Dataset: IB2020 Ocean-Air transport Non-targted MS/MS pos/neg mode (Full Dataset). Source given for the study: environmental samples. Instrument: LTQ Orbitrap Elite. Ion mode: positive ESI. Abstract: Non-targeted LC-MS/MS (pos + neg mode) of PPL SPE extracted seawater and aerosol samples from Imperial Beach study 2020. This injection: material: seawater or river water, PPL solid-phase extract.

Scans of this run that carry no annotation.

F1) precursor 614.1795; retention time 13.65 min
422.9897, 150 / 420.9924, 148 / 377.0754, 135 / 376.0775, 118 / 375.0769, 193 / 359.0644, 606 / 358.0668, 468 / 357.0667, 999 / 356.0692, 264 / 355.0682, 177 / 305.0171, 161 / 303.0552, 145 / 302.0591, 164 / 301.0581, 503 / 300.0610, 189 / 299.0607, 203 / 287.0072, 221 / 286.0091, 103 / 285.0081, 125 / 242.0920, 110 / 241.0912, 500 / 240.0948, 259 / 239.0941, 371 / 169.0514, 155 / 167.0548, 277 / 114.0727, 155 / 93.0535, 120 / 91.0568, 429

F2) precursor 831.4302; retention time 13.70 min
831.4260, 622 / 604.2219, 197 / 603.2188, 609 / 556.2223, 296 / 555.2189, 999 / 329.0266, 126 / 322.1823, 23 / 321.1792, 131 / 288.9944, 36 / 273.1792, 97 / 270.9850, 201

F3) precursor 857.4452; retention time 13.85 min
857.4413, 472 / 630.2350, 38 / 629.2335, 218 / 581.2313, 28 / 556.2217, 132 / 555.2183, 999 / 347.1942, 115 / 329.0263, 73 / 288.9951, 23 / 273.1789, 42 / 270.9849, 143

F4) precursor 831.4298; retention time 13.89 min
831.4254, 748 / 604.2142, 39 / 603.3046, 22 / 603.2191, 620 / 583.2424, 42 / 556.2155, 43 / 555.2184, 999 / 442.9438, 23 / 349.1808, 24 / 329.0264, 95 / 321.1780, 106 / 288.9945, 41 / 286.2440, 21 / 285.2412, 46 / 273.1786, 96 / 270.9847, 191 / 230.9941, 24

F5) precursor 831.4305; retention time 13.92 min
831.4250, 873 / 751.3600, 22 / 712.4312, 24 / 603.2183, 785 / 593.6606, 35 / 583.2427, 39 / 575.1815, 24 / 556.2133, 43 / 555.2188, 999 / 515.9219, 24 / 501.2791, 26 / 329.0273, 110 / 321.1793, 157 / 288.9952, 72 / 285.2414, 58 / 283.0177, 27 / 273.1782, 82 / 270.9853, 231 / 225.9090, 27 / 210.9775, 22 / 115.8872, 23 / 87.9259, 23 / 83.9261, 23

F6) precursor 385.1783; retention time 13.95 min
385.1769, 999 / 289.0378, 44 / 284.7993, 50 / 274.7356, 48 / 268.0201, 48 / 260.9002, 78 / 187.8041, 45 / 160.8511, 44 / 106.8543, 43 / 75.9482, 41 / 72.0542, 39 / 51.0408, 38

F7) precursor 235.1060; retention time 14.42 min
235.1046, 999 / 217.1569, 26 / 217.1216, 50 / 217.0845, 36 / 211.9267, 22 / 207.1365, 17 / 207.1003, 17 / 207.0527, 27 / 193.1217, 20 / 193.0844, 12 / 189.1262, 35 / 189.0895, 33 / 179.1062, 51 / 175.1469, 25 / 175.1108, 35 / 175.0738, 26 / 161.1310, 22 / 161.0952, 21 / 151.0748, 21 / 151.0384, 486 / 147.0804, 16 / 135.0795, 12 / 132.9724, 12 / 131.9735, 30 / 125.8767, 15 / 113.9628, 22 / 111.0531, 165 / 61.9581, 12

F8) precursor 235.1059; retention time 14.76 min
235.1066, 999 / 229.9878, 11 / 217.1206, 40 / 217.0859, 39 / 207.1011, 10 / 207.0543, 26 / 193.1216, 22 / 193.0854, 11 / 189.1279, 31 / 189.0909, 32 / 179.1061, 50 / 175.1479, 26 / 175.1117, 30 / 175.0758, 26 / 171.1174, 10 / 165.0910, 19 / 161.0963, 28 / 161.0592, 18 / 151.0753, 20 / 151.0383, 479 / 147.0803, 11 / 135.1175, 13 / 133.1009, 16 / 130.9412, 10 / 123.0808, 11 / 119.0854, 15 / 111.0530, 139 / 50.0244, 10

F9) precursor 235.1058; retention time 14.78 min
235.1050, 999 / 217.1208, 47 / 217.0851, 24 / 211.9254, 15 / 207.1005, 31 / 207.0528, 27 / 193.1212, 31 / 193.0846, 19 / 191.1038, 12 / 189.1261, 27 / 189.0905, 31 / 179.1058, 38 / 175.1474, 23 / 175.1105, 38 / 175.0750, 26 / 171.1147, 16 / 165.0902, 12 / 161.0945, 24 / 151.0747, 19 / 151.0382, 469 / 147.1160, 11 / 147.0795, 14 / 136.9811, 11 / 131.9741, 11 / 125.1138, 11 / 111.0529, 166 / 86.0956, 12 / 73.0349, 15

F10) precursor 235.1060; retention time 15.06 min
235.1044, 999 / 217.1576, 23 / 217.1207, 49 / 217.0849, 28 / 207.1369, 17 / 207.1003, 24 / 200.0235, 11 / 193.1210, 19 / 189.1264, 30 / 189.0897, 24 / 179.1056, 44 / 175.1462, 13 / 175.1107, 35 / 175.0754, 30 / 165.0905, 16 / 161.1310, 15 / 161.0952, 28 / 151.0748, 18 / 151.0381, 457 / 149.0962, 9 / 147.1155, 17 / 147.0794, 16 / 133.1003, 13 / 111.0529, 159 / 109.0646, 9
